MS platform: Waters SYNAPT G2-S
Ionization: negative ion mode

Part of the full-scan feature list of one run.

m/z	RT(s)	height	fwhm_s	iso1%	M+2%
554.111	348	3.8e2	6	-	-
391.153	348	3.1e2	16	-	-
271.155	349	2.0e3	5	16	-
350.999	349	1.7e3	14	27	-
370.985	349	1.0e3	12	-	-
543.047	349	1.0e3	27	-	-
270.135	349	8.2e2	5	-	-
253.145	349	5.3e2	28	-	-
365.033	349	4.0e2	19	-	-
973.192	349	3.6e2	21	-	-
225.150	349	3.4e2	13	-	-
111.008	349	3.0e2	45	-	-
370.966	349	2.9e2	16	-	-
223.062	349	2.9e2	7	-	-
391.198	350	4.2e3	4	22	-
432.226	350	3.0e3	7	-	-
677.305	350	1.4e3	4	-	-
339.121	350	1.1e3	4	-	-
423.167	350	9.2e2	7	-	-
429.178	350	6.8e2	8	-	-
208.098	350	6.2e2	4	-	-
336.007	350	5.3e2	5	-	-
527.037	350	4.0e2	16	-	-
217.018	351	2.7e3	25	-	-
525.156	351	1.4e3	6	29	-
362.164	351	1.3e3	9	-	-
401.146	351	6.1e2	12	-	-
655.309	351	4.9e2	8	-	-
495.225	351	4.5e2	9	-	-
292.123	351	3.7e2	11	-	-
461.240	351	3.7e2	17	-	-
468.955	351	2.9e2	16	-	-
350.007	352	4.7e3	14	-	-
245.140	352	2.5e3	6	-	-
287.150	352	2.3e3	4	-	-
321.063	352	2.0e3	5	-	-
445.116	352	1.6e3	4	-	-
477.142	352	1.3e3	5	-	-
239.070	352	1.3e3	6	-	-
318.064	352	1.3e3	4	-	-
157.123	352	1.2e3	6	-	-
441.181	352	1.2e3	5	-	-
285.066	352	1.1e3	6	-	-
343.047	352	8.1e2	7	-	-
193.035	352	5.5e2	18	-	-
137.061	352	3.9e2	19	-	-
212.002	352	3.2e2	13	-	-
409.151	352	2.9e2	10	-	-
283.062	353	1.5e3	4	-	-
303.145	353	1.2e3	5	-	-
417.214	353	1.2e3	9	-	-
486.181	353	9.3e2	10	-	-
332.154	353	7.9e2	11	-	-
427.199	353	6.4e2	19	-	-
306.996	353	5.4e2	19	-	-
823.326	353	4.2e2	5	-	-
365.028	353	3.9e2	11	-	-
475.090	353	3.8e2	7	-	-
213.113	353	3.4e2	11	-	-
225.056	353	3.4e2	18	-	-
420.226	354	4.3e3	5	-	-
404.176	354	2.5e3	12	23	12
801.338	354	2.4e3	6	-	-
403.199	354	1.4e3	4	-	-
333.156	354	1.0e3	5	-	-
287.187	354	9.3e2	5	-	-
725.352	354	7.8e2	5	-	-
381.158	354	7.2e2	5	-	-
227.129	354	5.8e2	11	-	-
449.110	354	4.0e2	6	-	-
379.014	354	3.8e2	21	-	-
525.237	354	3.7e2	6	-	-
325.130	354	3.6e2	17	-	-
411.170	354	2.9e2	7	-	-
247.099	354	2.9e2	8	-	-
445.209	355	4.7e3	4	22	-
242.140	355	3.2e3	3	-	-
427.162	355	3.1e3	4	-	-
284.151	355	2.6e3	7	-	-
445.246	355	2.1e3	4	-	-
553.104	355	1.6e3	17	36	-
407.175	355	1.4e3	6	-	-
363.203	355	1.2e3	6	-	-
589.115	355	8.9e2	4	-	-
399.166	355	8.3e2	6	-	-
318.138	355	7.9e2	6	-	-
397.188	355	7.7e2	5	-	-
295.156	355	7.0e2	6	-	-
265.145	355	6.5e2	22	-	-
282.138	355	5.1e2	8	-	-
243.160	355	4.9e2	7	-	-
387.126	355	4.8e2	8	-	-
137.024	355	4.6e2	14	-	-
607.133	355	4.0e2	20	-	-
283.118	355	3.8e2	19	-	-
627.136	355	3.6e2	15	-	-
357.156	355	3.3e2	6	-	-
473.111	357	4.4e3	3	-	-
508.225	357	2.2e3	4	-	-
413.183	357	1.7e3	7	-	-
281.104	357	1.3e3	4	-	-
390.196	357	9.9e2	5	-	-
345.157	357	7.7e2	10	-	-
225.113	357	6.5e2	13	-	-
406.192	357	5.2e2	9	-	-
251.130	357	4.6e2	9	-	-
305.017	357	4.3e2	10	-	-
223.133	357	3.9e2	8	-	-
353.034	357	3.9e2	15	-	-
398.076	357	3.6e2	8	-	-
293.108	357	3.0e2	10	-	-
529.067	357	2.9e2	8	-	-
175.025	358	4.2e3	4	-	-
303.219	358	3.2e3	5	-	-
677.305	358	2.6e3	4	58	-
429.215	358	1.9e3	12	18	-
113.024	358	1.8e3	4	-	-
453.179	358	1.7e3	4	-	-
1103.534	358	1.5e3	4	-	-
797.160	358	1.4e3	11	44	-
654.303	358	1.4e3	4	73	-
551.262	358	1.2e3	4	-	-
359.172	358	1.1e3	6	-	-
349.167	358	1.1e3	16	36	-
283.156	358	8.9e2	10	-	-
288.128	358	8.6e2	7	-	-
582.283	358	6.1e2	6	-	-
798.160	358	5.3e2	13	-	-
379.175	358	5.3e2	9	-	-
297.136	358	4.6e2	14	-	-
395.172	358	4.5e2	11	-	-
356.117	358	3.5e2	5	-	-
267.124	359	2.9e3	4	-	-
291.145	359	2.4e3	3	-	-
481.164	359	1.9e3	3	-	-
240.125	359	1.6e3	4	-	-
321.092	359	1.3e3	8	-	-
957.474	359	1.2e3	3	-	-
181.054	359	1.2e3	12	-	-
425.183	359	6.7e2	6	-	-
275.006	359	6.7e2	13	-	-
379.179	359	6.4e2	5	-	-
337.004	359	6.1e2	7	-	-
386.166	359	5.8e2	15	-	-
395.045	359	4.3e2	11	-	-
340.040	359	4.2e2	8	-	-
249.081	359	3.2e2	16	-	-
285.081	360	2.6e3	8	-	-
332.117	360	2.4e3	6	-	-
155.107	360	2.0e3	4	-	-
199.134	360	1.8e3	6	-	-
303.146	360	1.3e3	5	-	-
401.182	360	1.3e3	7	-	-
403.164	360	7.3e2	3	-	-
199.097	360	6.3e2	5	-	-
330.139	360	5.8e2	5	-	-
313.166	360	5.7e2	14	-	-
162.023	360	5.3e2	13	-	-
443.230	360	5.1e2	6	-	-
257.047	360	4.5e2	14	-	-
405.215	360	3.5e2	13	-	-
339.019	360	3.5e2	9	-	-
473.147	360	3.0e2	5	-	-
303.055	360	3.0e2	15	-	-
203.083	360	3.0e2	20	-	-
301.165	360	2.8e2	13	-	-
525.037	361	2.8e3	31	26	-
364.180	361	2.3e3	4	-	-
197.155	361	1.9e3	5	-	-
285.171	361	1.4e3	6	-	-
267.160	361	1.1e3	5	-	-
416.195	361	1.0e3	4	-	-
455.192	361	8.4e2	7	-	-
292.157	361	7.6e2	4	-	-
361.187	361	6.6e2	7	-	-
461.109	361	6.1e2	10	-	-
423.077	361	5.3e2	7	-	-
341.124	361	4.4e2	12	-	-
444.173	361	4.3e2	10	-	-
318.064	361	3.8e2	5	-	-
573.132	361	3.3e2	6	-	-
327.219	361	3.1e2	4	-	-
164.071	361	2.8e2	15	-	-
198.114	362	4.1e3	8	13	-
286.167	362	3.7e3	5	-	-
281.140	362	3.1e3	9	-	-
250.112	362	2.9e3	7	-	-
200.130	362	2.6e3	5	-	-
268.156	362	2.5e3	6	-	-
432.227	362	1.9e3	6	-	-
351.018	362	1.7e3	6	-	-
230.140	362	1.6e3	3	-	-
284.151	362	1.4e3	3	-	-
367.051	362	1.2e3	7	-	-
269.140	362	1.2e3	8	-	-
251.096	362	1.1e3	9	-	-
463.126	362	1.1e3	6	-	-
342.140	362	9.8e2	5	-	-
291.091	362	8.1e2	14	-	-
199.997	362	7.4e2	16	-	-
